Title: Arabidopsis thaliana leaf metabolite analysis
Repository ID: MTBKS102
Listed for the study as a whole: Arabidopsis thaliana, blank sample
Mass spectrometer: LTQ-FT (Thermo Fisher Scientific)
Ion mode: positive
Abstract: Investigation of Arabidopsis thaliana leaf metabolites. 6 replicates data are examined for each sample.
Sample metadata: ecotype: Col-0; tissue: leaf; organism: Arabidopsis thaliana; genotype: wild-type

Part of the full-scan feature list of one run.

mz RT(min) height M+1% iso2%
1045.494 25.04 1.6e4 - -
1160.212 25.06 1.3e4 - -
1325.380 25.07 1.1e4 - -
404.155 25.09 3.9e4 - -
409.110 25.09 1.4e4 - -
1325.522 25.11 1.6e4 - -
1160.087 25.12 3.0e4 - -
308.002 25.14 4.3e4 - -
235.183 25.14 2.6e4 - -
1159.834 25.14 2.4e4 - -
376.042 25.14 1.8e4 - -
1140.650 25.14 9.6e3 - -
1159.958 25.18 2.9e4 - -
311.995 25.18 2.3e4 - -
378.039 25.18 1.5e4 - -
387.201 25.20 4.3e4 - -
404.228 25.20 3.2e4 - -
795.377 25.20 1.7e4 - -
1159.709 25.23 2.6e4 - -
236.184 25.24 2.8e4 - -
1139.652 25.27 1.2e4 - -
309.004 25.29 9.7e3 - -
377.041 25.30 2.0e4 - -
1325.667 25.32 2.5e4 - -
249.206 25.32 2.1e4 - -
1146.751 25.35 1.2e4 - -
540.612 25.38 9.4e3 - -
249.206 25.39 1.4e4 - -
611.160 25.42 2.4e4 - -
810.888 25.42 6.8e3 - -
1325.669 25.46 1.3e4 - -
1125.632 25.49 9.3e3 - -
236.184 25.50 2.7e4 - -
377.041 25.50 1.5e4 - -
309.004 25.50 1.2e4 - -
1101.644 25.50 8.2e3 - -
331.129 25.52 1.4e4 - -
249.206 25.53 2.3e4 - -
575.173 25.53 1.3e4 - -
1343.351 25.55 3.2e4 74 -
570.218 25.56 1.1e4 - -
311.995 25.58 2.2e4 - -
810.387 25.58 9.8e3 103 -
1124.627 25.59 2.1e4 - -
609.290 25.59 1.7e4 - -
1124.585 25.59 1.1e4 - -
378.039 25.59 1.0e4 - -
1123.828 25.62 8.3e3 - -
540.613 25.65 1.9e4 - -
236.184 25.67 2.4e4 - -
953.433 25.67 1.3e4 - -
1140.655 25.67 9.4e3 - -
609.264 25.68 8.8e3 - -
311.001 25.72 8.1e3 - -
1146.753 25.73 1.4e4 - -
1104.704 25.78 7.0e3 - -
249.206 25.79 1.8e4 - -
607.266 25.79 1.2e4 - -
810.388 25.81 8.1e3 - -
1147.761 25.82 1.0e4 - -
1139.651 25.84 1.4e4 - -
309.004 25.85 1.1e4 - -
376.032 25.85 1.0e4 - -
1101.644 25.90 7.7e3 - -
1125.630 25.90 7.4e3 - -
249.206 25.94 2.3e4 - -
714.187 25.94 1.6e4 - -
811.919 25.99 1.9e4 - -
249.206 26.07 2.2e4 - -
378.039 26.08 1.3e4 - -
953.432 26.11 1.5e4 - -
271.188 26.11 1.2e4 - -
309.003 26.11 1.0e4 - -
378.027 26.11 8.7e3 - -
236.184 26.13 2.6e4 - -
331.129 26.14 2.4e4 - -
1102.647 26.22 6.3e3 - -
378.039 26.23 9.7e3 - -
810.889 26.23 7.0e3 - -
505.181 26.25 1.9e4 - -
1191.347 26.28 1.6e4 - -
953.281 26.29 4.2e4 - -
953.683 26.29 2.9e4 - -
953.081 26.29 2.8e4 - -
1191.600 26.29 1.6e4 - -
794.402 26.31 2.2e4 74 -
507.161 26.31 1.7e4 - -
953.482 26.33 3.6e4 - -
311.995 26.33 2.4e4 - -
236.184 26.33 2.3e4 - -
311.001 26.34 1.0e4 - -
309.993 26.36 8.5e3 - -
249.206 26.37 2.0e4 - -
1125.630 26.39 7.8e3 - -
236.184 26.43 2.5e4 - -
501.060 26.45 2.8e4 - -
1087.352 26.46 3.2e4 - -
1049.452 26.46 2.1e4 85 -
497.109 26.46 1.3e4 - -
479.079 26.48 2.0e4 - -
899.175 26.48 1.9e4 - -
974.175 26.48 1.9e4 - -
1101.643 26.48 1.0e4 - -
237.069 26.49 2.3e4 - -
953.428 26.49 1.6e4 - -
558.052 26.51 3.8e4 - -
1049.953 26.51 2.8e4 - -
1088.356 26.51 2.0e4 - -
1012.124 26.52 2.9e4 - -
421.104 26.52 1.8e4 - -
236.185 26.52 1.7e4 - -
236.184 26.58 2.4e4 - -
271.188 26.61 1.9e4 - -
310.000 26.61 1.5e4 - -
378.039 26.61 1.3e4 - -
978.252 26.63 1.7e4 - -
810.387 26.68 7.0e3 - -
540.612 26.71 1.2e4 - -
956.285 26.72 2.0e4 - -
955.885 26.74 2.2e4 - -
381.175 26.75 2.2e4 - -
953.434 26.77 1.7e4 - -
956.085 26.80 2.2e4 - -
249.206 26.80 1.6e4 - -
607.265 26.81 9.6e3 - -
968.090 26.87 2.0e4 - -
1209.109 26.89 2.0e4 - -
376.042 26.89 1.7e4 - -
806.408 26.90 4.1e4 - -
967.087 26.92 2.1e4 - -
967.889 26.94 4.2e4 - -
1208.859 26.94 1.9e4 115 -
806.241 26.95 4.1e4 82 -
806.073 26.95 1.8e4 - -
235.178 26.95 1.7e4 - -
810.387 26.97 9.2e3 - -
344.160 26.98 1.4e4 - -
540.612 26.98 1.4e4 - -
806.743 27.00 2.1e4 - -
307.996 27.00 6.6e3 - -
537.208 27.03 1.5e4 - -
378.039 27.04 1.3e4 - -
376.032 27.07 5.9e3 - -
271.188 27.12 1.4e4 - -
617.148 27.15 3.2e4 - -
236.184 27.15 2.7e4 - -
1211.306 27.15 1.8e4 - -
311.001 27.19 1.3e4 - -
540.612 27.19 1.3e4 - -
609.264 27.24 9.7e3 - -
607.265 27.24 8.0e3 - -
309.004 27.26 1.1e4 - -
981.697 27.27 1.6e4 - -
611.287 27.32 8.7e3 - -
378.039 27.36 1.5e4 - -
1139.652 27.38 1.2e4 - -
742.218 27.38 1.2e4 - -
810.387 27.38 1.1e4 - -
345.116 27.41 4.7e4 - -
609.264 27.42 1.1e4 - -
1101.641 27.42 8.3e3 - -
1120.728 27.44 2.1e4 - -
595.166 27.45 4.1e4 - -
236.184 27.45 2.8e4 - -
311.995 27.45 2.3e4 - -
625.176 27.48 3.3e4 - -
1125.631 27.50 9.4e3 - -
249.207 27.51 1.6e4 - -
970.292 27.53 2.6e4 - -
218.102 27.56 1.4e4 - -
1101.645 27.56 7.6e3 - -
810.936 27.58 1.4e4 - -
477.187 27.59 2.6e4 - -
970.492 27.59 2.1e4 - -
741.224 27.59 1.7e4 - -
236.184 27.62 2.7e4 - -
1146.753 27.62 1.0e4 - -
249.206 27.68 1.9e4 - -
507.161 27.70 1.9e4 - -
376.031 27.71 7.9e3 - -
799.339 27.74 9.1e3 - -
714.187 27.77 3.3e4 - -
540.244 27.79 2.4e4 - -
609.265 27.80 9.8e3 - -
309.004 27.82 1.3e4 - -
1146.753 27.91 1.0e4 - -
810.386 27.91 8.4e3 - -
236.184 27.94 2.5e4 - -
1123.581 28.02 7.0e3 - -
376.031 28.02 6.4e3 - -
1067.142 28.03 2.3e4 - -
1066.941 28.05 2.1e4 - -
609.264 28.05 8.2e3 - -
309.994 28.05 5.1e3 - -
271.188 28.11 1.6e4 - -
378.039 28.12 1.3e4 - -
249.207 28.14 1.4e4 - -
611.160 28.15 1.4e4 - -
376.042 28.23 1.5e4 - -
1101.643 28.23 8.7e3 - -
